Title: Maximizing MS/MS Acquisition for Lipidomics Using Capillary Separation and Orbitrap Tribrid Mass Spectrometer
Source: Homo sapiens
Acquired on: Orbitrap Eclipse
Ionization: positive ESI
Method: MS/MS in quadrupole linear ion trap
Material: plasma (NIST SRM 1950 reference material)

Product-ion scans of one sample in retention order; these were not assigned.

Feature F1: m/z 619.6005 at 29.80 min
intense	584.5900, 360.3940, 299.1780
moderate	601.7430, 601.3190, 563.4270, 537.9210, 524.7380, 513.7640, 510.7910, 471.9100, 453.7330, 429.7010, 426.7380, 411.8790, 402.8111, 313.1750, 110.9760, 109.1320, 104.0790, 86.0790
faint	560.4421, 527.4830, 507.4081, 495.8600, 468.7180, 401.4620, 398.7330, 360.0180, 271.1940, 270.0691, 258.0851, 96.9480, 83.0431, 80.9850, 67.0860

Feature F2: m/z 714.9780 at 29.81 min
intense	577.8790, 509.9231, 467.9341, 425.8451, 383.9080
moderate	697.2480, 604.9780, 591.0901, 563.7471, 562.8751, 541.8570, 495.1720, 482.8650, 440.8340, 398.8270
faint	679.4700, 607.0080, 565.4811, 564.1030, 540.7870, 536.5360, 536.0391, 525.8160, 514.6940, 513.6180, 494.7560, 483.3100, 481.8511, 471.8640, 425.0301, 399.7440, 397.7820, 382.7140, 355.9100, 328.1490, 120.9370

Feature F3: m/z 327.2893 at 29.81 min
intense	233.0240, 98.9700
moderate	250.9970, 153.0380, 57.0150
faint	309.0950, 267.1471, 229.0970, 228.1090, 215.1310, 201.0851, 183.0131, 174.8951, 171.1051, 165.0241, 151.9460, 147.0610, 137.0460, 135.0720, 127.0920, 121.1280, 113.0211, 105.0731, 94.9790, 85.0300, 82.9881, 81.0210, 71.0301, 68.9461, 67.0930, 59.0240

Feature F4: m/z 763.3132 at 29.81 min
intense	639.6440, 183.9890
moderate	184.9740
faint	286.2930, 185.9940, 147.0070, 86.0780

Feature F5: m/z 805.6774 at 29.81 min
intense	622.5400, 184.0271
moderate	746.6021, 147.0130
faint	623.0870, 621.5120, 600.5150, 496.2480, 185.1960, 86.1171

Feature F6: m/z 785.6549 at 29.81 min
intense	183.9890

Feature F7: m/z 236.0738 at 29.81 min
intense	218.9940, 141.0360
moderate	180.0690, 95.0011, 57.9610, 56.9540
faint	220.1901, 218.1501, 178.8920, 159.0520, 135.0900, 133.1620, 124.0770, 123.0321, 109.1220, 105.0550, 104.1271, 102.0850, 77.0061, 70.9650, 58.9860, 55.9400

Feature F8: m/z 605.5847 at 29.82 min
intense	495.2661
moderate	572.5521, 551.3030, 439.1851, 347.3910, 300.2930
faint	572.9850, 383.1021, 348.2770, 346.2470, 301.2380, 299.0670

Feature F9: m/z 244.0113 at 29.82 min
intense	217.1010, 162.9410, 161.0110, 99.0480, 84.0890, 83.0521, 54.9640
moderate	227.1000, 189.0100, 185.1820, 171.1000, 166.1961, 148.9560, 147.1130, 145.1791, 144.8631, 133.0781, 131.0530, 129.0681, 123.0900, 121.1000, 119.9151, 115.1210, 111.0830, 107.1210, 104.9550, 97.0610, 95.0350, 85.0190, 81.0360, 72.9080, 70.9830, 69.0420, 56.9541, 55.9520
faint	175.1080

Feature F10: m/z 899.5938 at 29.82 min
intense	840.6810, 716.6290
moderate	694.6411, 146.9750
faint	839.6110, 717.0930, 715.6591, 283.9951, 184.0240, 109.1040, 95.0401, 83.0240, 81.0640

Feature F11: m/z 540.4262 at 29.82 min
intense	340.3070
moderate	123.0380
faint	469.5190, 460.2650, 425.6941, 413.1700, 327.0800, 303.2590, 301.0790, 299.8620, 284.1760, 283.1140, 234.1330, 201.9900, 133.0511, 104.0640, 102.1220

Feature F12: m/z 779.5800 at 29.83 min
intense	596.5991, 184.0211
moderate	720.5291, 388.3871, 185.9990, 185.0440, 146.9621, 86.1180
faint	761.9770, 721.2600, 720.9140, 719.3741, 677.8540, 656.7731, 647.6100, 638.6351, 595.8120, 574.4460, 565.0100, 542.2141, 419.0851, 392.2721, 387.3580, 361.3640, 360.9390, 313.3021, 307.9590, 211.0861, 162.9171, 158.1641, 130.9860, 119.0061, 117.9591, 117.0181, 95.0870, 85.0570

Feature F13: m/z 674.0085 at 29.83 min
intense	549.9691, 508.0091
moderate	523.1160, 522.7980, 480.9131, 465.9590, 423.8501, 396.7570, 381.9341, 314.3100
faint	656.4711, 606.0200, 587.1650, 586.8610, 583.0730, 575.1940, 572.8361, 554.5330, 541.0970, 494.7720, 494.1691, 488.7900, 481.3380, 480.5260, 480.0680, 450.2881, 443.0180, 438.8780, 437.9240, 419.9940, 417.1230, 398.1540, 396.1241, 393.7840, 369.8860, 313.3551

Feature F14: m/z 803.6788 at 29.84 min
intense	184.0791
moderate	186.0871, 185.0611

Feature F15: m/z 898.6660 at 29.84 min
intense	841.6910, 184.1091
moderate	717.6351, 147.0031
faint	840.6100, 716.6630, 695.7350, 83.1170, 81.0290

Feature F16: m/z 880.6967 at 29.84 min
intense	184.0441
moderate	186.1171, 185.0920
faint	603.6611, 187.0270

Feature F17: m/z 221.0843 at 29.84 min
intense	148.9821
moderate	91.0930, 72.9880
faint	211.0031, 209.0520, 181.0710, 177.0750, 163.0611, 121.0491, 111.0571, 98.9791, 89.0330, 75.0110, 74.0420, 56.9770, 54.9260

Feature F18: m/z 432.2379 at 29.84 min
intense	119.0240
moderate	135.1060
faint	415.1390, 361.9211, 355.2660, 281.0741, 207.0541, 168.0701, 166.9030, 146.9050, 132.9040, 129.0570, 123.0090, 107.0281, 91.0650, 80.9971, 69.0161

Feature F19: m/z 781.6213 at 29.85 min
intense	598.6050, 184.0811
moderate	722.5710, 576.5270, 146.9350
faint	598.2211, 597.4451, 185.0070

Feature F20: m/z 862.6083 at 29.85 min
intense	184.0220
moderate	803.5840, 679.5540, 86.0140
faint	502.4370, 162.9121, 146.9161

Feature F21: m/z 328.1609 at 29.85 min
intense	239.0690, 221.0670
moderate	224.9991, 98.9540
faint	310.1490, 252.0731, 251.0310, 237.9330, 234.0110, 233.2540, 232.8711, 228.9991, 226.9640, 154.0650, 152.9580, 124.1500, 123.1421, 111.1291, 102.0800, 95.1300, 91.0000, 85.1051, 72.9360, 71.0560, 69.0111, 57.0681

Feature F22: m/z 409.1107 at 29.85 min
intense	271.0440, 228.9420
moderate	409.1100
faint	352.9890, 349.0911, 246.8770, 123.0680, 111.0561, 83.0590, 71.0631, 69.0701, 56.9341

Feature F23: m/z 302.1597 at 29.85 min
intense	99.0691
moderate	213.0960
faint	162.9100, 141.1470, 102.1331, 57.0170, 54.9501

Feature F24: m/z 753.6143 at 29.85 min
intense	184.0401
moderate	185.0681
faint	570.5710, 186.0730, 86.0721

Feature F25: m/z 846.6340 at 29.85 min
intense	184.0930
moderate	789.6411, 665.6710
faint	788.6130, 643.6240, 146.9870, 86.0760

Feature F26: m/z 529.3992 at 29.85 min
intense	529.3920, 183.9760, 104.0650
moderate	511.4090
faint	102.1261, 86.0191

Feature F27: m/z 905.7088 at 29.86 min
intense	184.1181
moderate	185.1171
faint	628.7061, 186.0780, 86.0951

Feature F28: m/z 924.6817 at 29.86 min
intense	865.7141, 741.6041
moderate	719.6511, 146.9280, 86.1110
faint	389.4520, 184.0201, 151.0100, 121.0041, 97.0361, 95.0801, 83.0520, 81.0801

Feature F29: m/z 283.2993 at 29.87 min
intense	142.0240
moderate	88.0950
faint	54.9551

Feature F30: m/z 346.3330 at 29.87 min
intense	123.1220, 97.0220, 95.0060, 81.0660, 69.0750, 56.9600
moderate	329.2760, 301.3350, 297.7191, 283.7100, 255.0481, 249.0850, 221.1510, 202.1660, 191.2021, 183.9440, 142.9851, 135.0581, 121.0770, 116.1030, 109.0851, 107.0180, 102.0770, 98.0320, 96.0951, 88.9530, 86.0180, 84.9781, 82.1090, 70.9711, 62.0631, 57.9441, 55.8980, 54.9520
faint	173.0810, 99.0361

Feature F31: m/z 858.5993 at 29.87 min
intense	675.5211, 184.0271
moderate	799.6890, 653.6170, 86.0360
faint	840.6461, 798.4930, 717.4971, 676.0920, 575.5541, 283.9661, 268.0691, 186.0910, 185.0390, 147.0140

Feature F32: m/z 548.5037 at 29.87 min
intense	148.9970, 107.0321
moderate	420.3690, 419.4840, 166.9370, 150.0150, 108.0271, 81.1070
faint	531.6130, 531.0001, 493.3140, 475.9110, 475.5181, 465.7150, 437.0360, 427.6670, 307.1330, 271.0340, 265.3090, 264.2551, 219.2030, 205.2610, 163.1390, 135.0760, 123.1210, 121.0021, 111.1471, 109.1330, 98.9850, 97.0870, 95.0520, 85.0550, 82.9980, 70.9151, 69.0260, 67.0600

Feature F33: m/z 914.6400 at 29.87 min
intense	855.6271
moderate	914.6440, 731.5710, 184.1451, 162.8180
faint	859.1591, 856.1241, 809.8360, 788.1180, 787.5400, 732.1511, 709.5001, 693.6910, 663.7401, 663.3450, 631.4350, 605.3021, 527.3671, 453.1120, 363.9860, 311.1910, 260.0410, 206.9551, 146.8130, 109.0370, 95.1020

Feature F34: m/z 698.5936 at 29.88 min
intense	551.5350, 425.3911
moderate	369.1711, 299.0001, 295.1190, 239.1610, 224.9880, 221.1490
faint	552.3051, 551.1730, 515.4640, 453.4100, 439.2881, 426.1430, 411.3600, 397.3811, 313.2121, 281.0430, 226.9160, 167.0481, 149.0360, 112.9820, 109.0891, 97.0430, 95.0561, 85.0210, 80.9731, 73.1000, 67.0151

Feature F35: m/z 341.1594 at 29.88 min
intense	99.0711, 90.9700, 73.0321
moderate	325.0150, 56.9560
faint	323.2431, 271.3300, 269.0150, 229.0871, 131.0460, 123.0171, 111.0800, 109.0831, 97.0941, 95.0500, 84.9671, 82.9790, 80.9720, 74.9290, 71.0790, 69.0121, 66.9760, 54.9120

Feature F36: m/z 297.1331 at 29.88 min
intense	227.0070
moderate	281.0461, 226.0111, 225.0320, 91.0490, 83.1030, 81.0000, 72.9650, 70.9770, 69.0440, 56.9810, 54.9220
faint	283.0351, 279.0720, 266.9891, 240.9640, 231.0070, 229.0341, 223.1340, 199.1331, 163.0161, 149.0701, 139.0750, 135.0651, 132.9921, 125.0431, 121.0240, 111.1370, 109.1230, 97.0560, 94.9970, 93.0351, 92.1010, 79.0060, 75.0330, 74.0460

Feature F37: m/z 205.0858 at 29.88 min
intense	149.9730
moderate	190.9790, 187.9731, 177.9350, 136.1330, 135.1030, 124.0271, 123.0780, 121.9660, 118.9670, 104.9470, 80.9720
faint	189.0941, 165.0160, 163.9880, 161.1590, 159.9900, 148.8721, 145.9400, 145.0001, 142.8691, 133.1400, 132.0410, 121.1070, 120.0061, 117.8990, 115.0121, 106.9401, 104.0690, 102.1101, 97.0340, 95.9861, 93.1110, 87.9620, 82.9650, 68.9090

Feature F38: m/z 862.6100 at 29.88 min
intense	184.0551
moderate	804.5410, 603.4971, 184.9710
faint	804.9160, 803.6581, 680.5990, 607.5751, 551.4370, 521.3910, 520.4040, 504.2041, 502.3100, 478.4151, 464.3960, 286.2861, 263.2720, 257.2131, 227.9811, 186.1650, 162.9521, 146.8731, 95.1000, 86.1090, 80.9521

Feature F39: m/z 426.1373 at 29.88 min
intense	383.8430, 355.9370, 229.0080, 101.0460
moderate	369.8250, 357.8811, 355.4250, 270.9870, 210.0161, 141.9941, 113.0580, 100.0210, 85.0400, 71.0100, 57.0110
faint	391.3240, 370.6680, 370.1610, 348.9711, 332.3910, 326.3850, 314.0651, 271.8580, 231.9910, 230.7661, 222.2500, 201.7721, 154.8960, 146.9311, 145.0950, 111.0820, 109.0860, 97.0621, 71.9120, 70.0240, 69.0850

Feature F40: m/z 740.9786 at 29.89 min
intense	184.0361
moderate	551.4730, 469.3520, 213.0701
faint	707.5820, 696.9131, 619.8600, 570.4971, 537.8560, 510.7810, 496.0471, 466.2291, 454.0720, 426.7010, 383.4651, 174.9611, 157.1450, 86.0321, 83.0780
